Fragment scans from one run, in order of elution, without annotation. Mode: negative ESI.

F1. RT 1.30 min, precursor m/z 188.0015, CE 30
61.9900|100; 172.9821|67; 79.9612|38; 109.0201|38; 144.9836|13; 124.0445|9.

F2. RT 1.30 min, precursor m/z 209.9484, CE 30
61.9885|100; 146.0249|5; 86.9913|5; 153.0072|3; 78.0295|3; 125.0355|3; 42.0042|2; 76.0192|2.

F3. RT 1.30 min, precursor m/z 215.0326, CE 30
135.0432|100; 59.0142|59; 107.0510|40; 96.9574|38.

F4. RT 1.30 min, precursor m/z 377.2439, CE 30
377.2454|100; 78.9589|8.

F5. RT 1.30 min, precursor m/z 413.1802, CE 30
325.2022|100; 137.0586|77; 59.0154|64; 85.0328|58; 345.2398|56; 97.0274|55; 61.9890|40; 353.1527|38; 97.0375|37; 321.2539|36; 99.0409|30; 161.1021|29; 195.1060|28; 175.1101|27; 139.0776|24; 98.0363|22; 109.0641|21; 96.9629|20; 169.0822|20; 151.0702|19; 43.0205|18; 293.1850|17.

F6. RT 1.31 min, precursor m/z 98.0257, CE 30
52.0199|100; 54.0362|58; 81.9585|36.

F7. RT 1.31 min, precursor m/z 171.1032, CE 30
96.9600|100; 109.0318|20; 54.0362|17; 59.0153|11; 41.0034|9.

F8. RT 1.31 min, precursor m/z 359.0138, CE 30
217.0051|100; 59.0154|64; 201.0216|30; 61.9866|27; 199.1440|22; 173.0152|21; 159.1164|13; 156.9800|13; 201.1272|7; 67.0565|4.

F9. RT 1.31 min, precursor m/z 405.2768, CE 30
405.2780|100; 78.9595|3.

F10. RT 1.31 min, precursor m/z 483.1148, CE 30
255.2343|100; 145.0128|20; 419.0589|19; 303.2352|14; 451.0909|12; 152.9948|8; 273.0395|8; 405.2839|8; 161.0499|5; 405.2613|4; 247.0483|4; 245.0466|4; 227.0329|3; 155.0012|3; 359.0381|3; 129.0538|3; 112.9964|3; 305.0733|3; 246.0435|2; 59.0121|2; 125.0371|2; 215.0339|2.

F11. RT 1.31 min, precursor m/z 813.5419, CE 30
61.9887|100; 753.5635|14.

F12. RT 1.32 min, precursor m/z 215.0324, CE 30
59.0125|100; 135.0456|50; 107.0503|45; 97.0265|28; 41.0067|28; 89.0248|20.

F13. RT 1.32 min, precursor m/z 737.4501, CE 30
737.4518|100; 557.4739|5; 89.0239|2; 179.0543|2; 735.1240|1; 119.0363|1; 556.4741|1; 161.0487|1; 180.0675|1; 574.4681|1.

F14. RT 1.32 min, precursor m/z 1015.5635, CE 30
955.5475|100; 699.3689|94; 397.1384|48; 699.3416|38; 671.3399|24; 681.3625|23; 653.3118|18; 379.1140|16; 301.2195|15; 955.5075|14; 273.1868|14; 653.3477|12; 967.5027|9; 967.5769|9; 415.1361|6; 967.5398|3.

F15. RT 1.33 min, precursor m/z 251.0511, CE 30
61.9888|100.

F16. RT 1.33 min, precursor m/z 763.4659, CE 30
763.4710|100.

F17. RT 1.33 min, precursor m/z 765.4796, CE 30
765.4850|100; 763.4669|1.

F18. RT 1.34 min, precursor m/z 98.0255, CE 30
52.0210|100; 81.9585|18; 42.0037|9.

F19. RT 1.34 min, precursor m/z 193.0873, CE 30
61.9898|100; 80.9252|86; 61.0156|74; 59.0156|73; 42.0014|62.

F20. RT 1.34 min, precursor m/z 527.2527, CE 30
527.2548|100; 347.2472|4; 363.2504|3; 275.2000|2; 59.0162|1; 229.1942|1; 483.2185|1; 347.1724|1; 291.1882|1.

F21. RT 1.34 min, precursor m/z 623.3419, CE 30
327.2328|100; 283.2421|17; 579.2495|14; 253.0954|10; 327.0341|4; 111.0203|4; 229.1995|4; 327.2759|3; 253.1088|2; 541.2547|2.

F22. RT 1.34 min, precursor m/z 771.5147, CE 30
771.5213|100; 535.3055|25; 307.2558|3; 253.2144|1; 443.2556|1; 61.9878|1; 152.9983|1.

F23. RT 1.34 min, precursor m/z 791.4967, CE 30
791.5048|100; 717.5505|2; 709.5262|2; 750.5386|1; 786.5085|1; 786.5411|1; 750.5717|1; 717.5800|1; 786.4591|1.

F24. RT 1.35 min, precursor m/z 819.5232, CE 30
819.5316|100; 759.5226|7; 745.5698|6; 791.5223|4; 741.4596|4; 759.4552|3; 307.1923|3; 785.5420|2; 785.5723|2; 309.2048|2; 751.5529|2; 745.5405|2; 281.2520|2; 791.4875|1; 769.5385|1; 759.5016|1; 736.5671|1; 289.1766|1; 745.6113|1; 783.6255|1.

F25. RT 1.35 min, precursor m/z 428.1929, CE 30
61.9881|100.

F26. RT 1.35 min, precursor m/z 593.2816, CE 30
275.1985|100; 275.0689|75; 80.9179|75; 357.1913|71; 275.0619|50; 277.0609|38; 533.2661|35; 413.2814|31; 273.1853|12; 61.9868|12.

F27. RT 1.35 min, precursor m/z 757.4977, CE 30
757.5039|100; 521.2864|19; 253.2162|4; 521.3121|2; 293.2437|1; 152.9978|1.

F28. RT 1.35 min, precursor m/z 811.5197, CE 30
751.5566|100; 750.5524|6; 61.9888|3; 811.5314|3; 571.4963|3.

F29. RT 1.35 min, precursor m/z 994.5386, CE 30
994.5418|100; 934.5671|12; 61.9888|11; 751.5611|7; 676.3691|3; 934.5027|2; 682.3732|2; 656.3533|2; 658.3615|2; 657.3486|2; 655.3456|2; 275.2016|2; 675.3349|2; 398.1374|1; 681.3344|1; 658.3362|1; 933.5657|1; 673.3343|1; 632.3390|1; 276.2044|1; 751.6037|1; 397.1370|1.

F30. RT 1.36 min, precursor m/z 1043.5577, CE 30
1043.5463|100; 983.5717|14; 673.3397|5; 655.3298|4; 707.3581|4; 751.5427|3; 327.2332|3; 275.2024|2; 983.5027|2; 725.3729|2; 750.5703|2; 983.5250|1; 292.1237|1; 725.3939|1; 397.1389|1; 111.0203|1; 379.1277|1; 931.5490|1; 699.3379|1; 994.5609|1; 655.2911|1; 983.6208|1.

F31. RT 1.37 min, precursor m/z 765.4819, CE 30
765.4840|100.

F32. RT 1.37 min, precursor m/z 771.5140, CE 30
771.5195|100; 765.4854|31; 535.3052|27; 253.2187|2; 307.2704|1; 443.2657|1; 61.9887|1.

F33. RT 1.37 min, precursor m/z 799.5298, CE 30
61.9886|100; 799.5250|20; 771.5180|10; 739.5446|9; 739.5298|5; 771.5416|4; 607.1746|4.

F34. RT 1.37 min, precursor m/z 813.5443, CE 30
61.9885|100; 753.5688|5; 752.5627|3; 753.5324|3.

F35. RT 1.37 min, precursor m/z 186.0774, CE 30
108.0467|100; 71.0157|27; 43.0184|14; 67.0174|9; 41.9996|7.

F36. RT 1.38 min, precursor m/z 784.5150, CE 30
784.5258|100; 750.5532|76; 748.5375|37; 568.4769|9; 303.2317|9; 570.5248|7; 750.6343|7; 570.4776|4; 748.5172|3; 710.5504|3; 179.0587|2; 89.0252|2.

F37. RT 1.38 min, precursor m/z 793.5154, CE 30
793.5175|100; 750.5553|1; 790.9822|1.

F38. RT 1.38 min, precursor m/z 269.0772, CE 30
111.0181|100; 41.9999|45; 89.0257|35; 79.9563|23; 157.0792|12; 130.0640|7; 166.9775|6; 125.0190|5; 43.0193|5; 61.9913|4.

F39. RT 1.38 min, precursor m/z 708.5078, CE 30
708.5032|100; 528.4324|19; 528.4578|17; 505.4516|17; 283.2507|16; 89.0199|13; 546.4559|4.

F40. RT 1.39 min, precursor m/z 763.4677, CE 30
763.4716|100.

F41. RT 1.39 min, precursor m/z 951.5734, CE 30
951.5787|100; 919.5412|9; 750.5514|4; 863.4773|2; 789.5013|1.

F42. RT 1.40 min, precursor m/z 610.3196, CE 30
98.0228|100; 275.1997|46; 54.0345|19.

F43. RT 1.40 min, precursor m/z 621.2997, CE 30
111.0192|100; 577.2420|38; 486.2397|2.

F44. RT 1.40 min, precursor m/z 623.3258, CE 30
111.0193|100; 327.2323|52; 253.0895|13; 283.2428|8; 579.2438|3; 332.1161|2; 326.1994|2.

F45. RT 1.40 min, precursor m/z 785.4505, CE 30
785.4494|100; 749.5421|14; 507.2136|7; 722.5001|6; 722.5385|3; 61.9881|3; 749.5267|2; 738.5576|2; 569.4757|1; 61.9930|1.

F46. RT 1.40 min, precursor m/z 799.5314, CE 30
61.9886|100; 799.5322|30; 739.5434|17; 752.5488|4; 785.4492|2; 753.5490|2; 739.5787|2.

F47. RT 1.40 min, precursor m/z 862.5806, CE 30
750.5526|100; 111.0188|3.

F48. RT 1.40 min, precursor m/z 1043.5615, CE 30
1043.5524|100; 111.0208|18; 983.5982|14; 931.5529|8; 655.3388|8; 983.5303|4; 397.1244|4; 673.3268|4; 673.3669|4; 707.3705|3; 327.2261|3; 681.3585|3; 725.3873|3; 931.5116|3; 750.5388|3; 379.1221|2; 1040.2028|2; 655.3187|2; 707.3909|2; 647.3049|2; 707.3330|1; 301.2170|1.

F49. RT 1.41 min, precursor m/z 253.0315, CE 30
111.0208|100; 61.9904|44; 41.9996|16; 96.9594|8; 174.9430|4; 72.9963|4.

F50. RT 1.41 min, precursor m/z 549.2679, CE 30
253.2160|100; 253.0918|20; 299.0342|11; 251.1988|9.

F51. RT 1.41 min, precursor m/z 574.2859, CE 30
61.9885|100; 278.2210|7; 277.2112|5; 276.2089|4; 275.2034|4.

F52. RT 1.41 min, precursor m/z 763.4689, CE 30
763.4719|100.

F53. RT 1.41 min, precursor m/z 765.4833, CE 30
765.4858|100; 763.4686|1.

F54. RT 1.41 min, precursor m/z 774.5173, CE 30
774.5199|100; 765.4872|67; 736.5413|21; 765.4590|10; 738.5381|7; 738.5067|2.

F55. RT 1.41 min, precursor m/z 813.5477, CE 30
61.9890|100; 813.5545|25; 753.5616|8; 752.5710|3.

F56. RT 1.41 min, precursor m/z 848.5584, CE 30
736.5386|100; 766.4899|8; 788.5021|5; 848.5690|5; 763.4785|4; 774.5386|3; 763.4462|3; 813.4990|3; 766.5190|3; 556.4746|3; 734.2111|2; 179.0502|2.

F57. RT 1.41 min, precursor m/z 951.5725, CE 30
951.5754|100; 919.5520|11; 736.5233|1; 863.5009|1; 722.4259|1; 863.4618|1; 623.3074|1; 467.1923|1; 705.4461|1; 789.5017|1.

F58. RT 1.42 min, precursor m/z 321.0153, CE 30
111.0208|100; 208.9921|56; 251.9908|45; 151.1133|13; 191.9649|12; 61.9844|11; 59.0166|6; 208.0022|6; 141.0560|5; 141.0210|5; 42.0003|4.

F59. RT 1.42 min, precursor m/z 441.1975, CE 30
111.0209|100; 183.1006|9; 61.9865|8; 42.0024|6.

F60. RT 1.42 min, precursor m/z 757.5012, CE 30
757.5034|100; 521.2862|23; 736.5303|4; 253.2176|2; 293.2471|2; 736.6047|2; 556.4817|1; 521.3311|1; 736.5000|1; 503.2678|1.

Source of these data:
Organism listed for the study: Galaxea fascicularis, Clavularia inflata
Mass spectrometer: ABI Sciex 6600 TripleTOF
Method: HILIC, negative mode
Time: 72 h
Material: whole coral holobiont
Treatment: heat stress (33 °C)
Sample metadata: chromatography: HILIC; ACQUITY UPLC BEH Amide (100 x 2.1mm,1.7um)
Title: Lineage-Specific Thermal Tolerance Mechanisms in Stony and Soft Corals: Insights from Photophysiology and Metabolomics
